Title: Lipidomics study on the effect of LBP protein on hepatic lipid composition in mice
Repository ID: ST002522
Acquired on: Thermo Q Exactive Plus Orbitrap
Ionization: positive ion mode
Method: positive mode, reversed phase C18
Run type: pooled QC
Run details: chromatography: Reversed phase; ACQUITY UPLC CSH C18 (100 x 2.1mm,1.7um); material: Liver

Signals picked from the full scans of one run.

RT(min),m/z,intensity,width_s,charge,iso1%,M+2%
4.59,394.2645,1.4e6,9,1,26,-
4.59,546.4393,1.1e6,15,1,49,11
4.59,591.5853,1.1e6,11,1,37,-
4.59,641.5989,5.9e5,9,1,46,-
4.59,275.2738,4.7e5,10,1,24,-
4.59,462.2524,4.7e5,10,1,25,-
4.68,288.9232,6.2e5,231,-,-,-
4.72,401.3433,5.1e5,11,1,27,-
4.79,457.1871,5.1e5,12,1,22,-
4.84,381.2992,3.0e6,9,1,21,-
4.84,443.2701,9.3e5,9,1,24,-
4.84,747.5963,5.7e5,8,1,46,-
4.86,558.4396,9.4e6,11,1,42,11
4.86,359.3169,6.8e5,8,1,18,-
4.86,721.3606,4.5e5,8,1,44,21
4.88,619.6171,3.2e6,9,1,48,10
4.88,336.3275,3.0e6,11,1,23,-
4.90,413.2682,1.7e6,11,1,27,-
4.90,358.3095,7.0e5,9,-,-,-
4.92,391.2860,3.0e6,12,1,27,3
4.95,436.3443,1.0e6,11,1,32,-
4.97,312.3274,8.5e5,12,1,22,-
5.02,456.4435,1.0e6,11,1,31,7
5.32,755.5648,4.9e5,8,1,50,14
5.34,876.8056,3.9e6,6,1,57,23
5.34,874.7906,2.8e6,6,1,57,-
5.34,902.8216,1.2e6,6,1,62,-
5.34,872.7751,9.3e5,6,1,59,-
5.34,848.7747,9.2e5,6,1,63,-
5.34,850.7896,7.5e5,6,1,54,-
5.34,900.8058,7.3e5,6,1,62,-
5.34,904.8360,7.2e5,31,-,-,-
5.34,898.7893,5.3e5,6,1,62,-
5.43,496.3787,4.2e5,11,1,34,-
5.48,490.4283,4.7e5,12,1,33,-
5.48,816.6453,4.4e5,10,1,48,-
5.48,567.3834,4.2e5,8,1,33,-
5.50,326.3433,5.5e5,8,1,19,-
5.55,538.1473,9.0e5,7,1,50,32
5.57,772.6191,4.8e5,8,1,53,-
